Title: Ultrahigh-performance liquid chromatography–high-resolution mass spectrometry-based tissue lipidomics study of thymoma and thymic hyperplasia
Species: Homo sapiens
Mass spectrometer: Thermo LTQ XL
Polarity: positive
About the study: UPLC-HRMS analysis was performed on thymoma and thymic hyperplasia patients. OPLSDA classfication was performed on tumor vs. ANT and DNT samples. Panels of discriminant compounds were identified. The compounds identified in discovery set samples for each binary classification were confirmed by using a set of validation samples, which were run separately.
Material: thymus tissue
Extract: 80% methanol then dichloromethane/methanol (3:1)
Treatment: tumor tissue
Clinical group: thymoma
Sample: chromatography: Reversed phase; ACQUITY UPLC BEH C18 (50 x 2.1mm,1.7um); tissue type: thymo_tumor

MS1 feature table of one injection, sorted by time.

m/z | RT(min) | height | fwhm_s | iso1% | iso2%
186.044 | 0.09 | 1.0e5 | 24 | - | -
118.086 | 0.20 | 9.9e4 | 12 | - | -
132.102 | 0.20 | 8.0e4 | 14 | - | -
358.368 | 0.42 | 3.0e4 | 26 | 23 | -
767.687 | 0.43 | 4.8e4 | 3 | - | -
382.332 | 0.43 | 2.3e4 | 5 | 22 | -
412.378 | 0.43 | 1.9e4 | 6 | - | -
356.352 | 0.43 | 1.3e4 | 7 | - | -
428.336 | 0.43 | 1.0e4 | 4 | - | -
104.101 | 0.48 | 1.0e5 | 9 | - | -
104.100 | 0.48 | 8.6e4 | 10 | - | -
249.156 | 0.48 | 7.1e4 | 4 | - | -
218.139 | 0.48 | 5.8e4 | 5 | - | -
344.228 | 0.48 | 4.5e4 | 8 | - | -
133.080 | 0.48 | 3.8e4 | 4 | - | -
104.089 | 0.48 | 2.9e4 | 8 | - | -
246.170 | 0.48 | 2.8e4 | 9 | - | -
104.126 | 0.48 | 2.8e4 | 8 | - | -
432.277 | 0.48 | 2.2e4 | 13 | - | -
241.155 | 0.48 | 2.0e4 | 6 | - | -
118.084 | 0.48 | 1.9e4 | 9 | - | -
229.154 | 0.48 | 1.3e4 | 5 | - | -
349.183 | 0.49 | 9.3e4 | 4 | - | -
393.208 | 0.49 | 5.8e4 | 5 | - | -
182.081 | 0.49 | 5.7e4 | 10 | - | -
138.906 | 0.49 | 4.9e4 | 4 | - | -
181.097 | 0.49 | 4.8e4 | 7 | - | -
365.162 | 0.49 | 4.1e4 | 5 | - | -
437.234 | 0.49 | 3.8e4 | 4 | - | -
300.201 | 0.49 | 3.0e4 | 8 | - | -
481.260 | 0.49 | 2.7e4 | 4 | - | -
393.214 | 0.49 | 2.6e4 | 5 | - | -
476.304 | 0.49 | 2.3e4 | 6 | - | -
349.187 | 0.49 | 2.2e4 | 5 | - | -
218.919 | 0.49 | 2.0e4 | 7 | - | -
358.206 | 0.49 | 2.0e4 | 5 | - | -
284.099 | 0.49 | 1.7e4 | 6 | - | -
541.268 | 0.49 | 1.4e4 | 6 | - | -
136.048 | 0.51 | 1.0e5 | 4 | - | -
261.131 | 0.51 | 9.7e4 | 5 | - | -
269.088 | 0.51 | 9.1e4 | 8 | - | -
148.935 | 0.51 | 8.1e4 | 4 | - | -
358.201 | 0.51 | 8.1e4 | 5 | 21 | -
121.974 | 0.51 | 7.9e4 | 4 | - | -
146.117 | 0.51 | 7.4e4 | 9 | - | -
280.092 | 0.51 | 7.2e4 | 6 | - | -
191.040 | 0.51 | 5.1e4 | 4 | - | -
388.253 | 0.51 | 4.1e4 | 4 | - | -
140.903 | 0.51 | 3.2e4 | 4 | - | -
338.329 | 0.51 | 2.8e4 | 6 | - | -
181.010 | 0.51 | 2.8e4 | 7 | - | -
497.241 | 0.51 | 2.5e4 | 6 | - | -
156.877 | 0.51 | 2.4e4 | 5 | - | -
273.494 | 0.51 | 2.3e4 | 15 | - | -
212.839 | 0.51 | 2.2e4 | 4 | - | -
284.910 | 0.51 | 1.9e4 | 4 | - | -
216.063 | 0.51 | 1.8e4 | 12 | - | -
150.932 | 0.51 | 1.6e4 | 5 | - | -
208.891 | 0.51 | 1.4e4 | 4 | - | -
162.149 | 0.51 | 1.3e4 | 4 | - | -
104.416 | 0.51 | 1.2e4 | 4 | - | -
238.045 | 0.51 | 1.1e4 | 5 | - | -
210.050 | 0.51 | 1.0e4 | 5 | - | -
226.952 | 0.52 | 1.0e5 | 4 | - | -
204.129 | 0.52 | 6.3e4 | 4 | - | -
242.079 | 0.52 | 5.9e4 | 4 | - | -
497.233 | 0.52 | 5.2e4 | 7 | 27 | -
222.868 | 0.52 | 5.1e4 | 5 | - | -
200.172 | 0.52 | 4.9e4 | 11 | - | -
541.259 | 0.52 | 4.5e4 | 4 | - | -
181.009 | 0.52 | 4.2e4 | 4 | - | -
152.022 | 0.52 | 3.6e4 | 6 | - | -
154.880 | 0.52 | 3.6e4 | 5 | - | -
169.058 | 0.52 | 3.2e4 | 10 | - | -
310.913 | 0.52 | 3.0e4 | 5 | - | -
429.437 | 0.52 | 2.8e4 | 9 | - | -
162.119 | 0.52 | 2.7e4 | 6 | - | -
227.944 | 0.52 | 2.6e4 | 5 | - | -
287.939 | 0.52 | 2.6e4 | 6 | - | -
300.884 | 0.52 | 2.5e4 | 4 | - | -
966.228 | 0.52 | 2.3e4 | 9 | - | -
217.105 | 0.52 | 2.2e4 | 4 | - | -
301.877 | 0.52 | 2.2e4 | 4 | - | -
170.854 | 0.52 | 1.9e4 | 6 | - | -
237.973 | 0.52 | 1.9e4 | 7 | - | -
629.313 | 0.52 | 1.8e4 | 7 | - | -
120.003 | 0.52 | 1.7e4 | 6 | - | -
256.175 | 0.52 | 1.4e4 | 9 | - | -
338.322 | 0.52 | 1.3e4 | 9 | - | -
422.307 | 0.52 | 1.3e4 | 11 | - | -
198.230 | 0.52 | 1.3e4 | 14 | - | -
128.017 | 0.52 | 1.2e4 | 4 | - | -
226.105 | 0.54 | 1.1e5 | 4 | - | -
258.900 | 0.54 | 1.0e5 | 6 | - | -
192.024 | 0.54 | 9.7e4 | 7 | - | -
277.105 | 0.54 | 8.8e4 | 6 | - | -
307.044 | 0.54 | 6.6e4 | 6 | - | -
234.893 | 0.54 | 4.4e4 | 4 | - | -
453.214 | 0.54 | 3.6e4 | 11 | - | -
296.066 | 0.54 | 3.4e4 | 6 | - | -
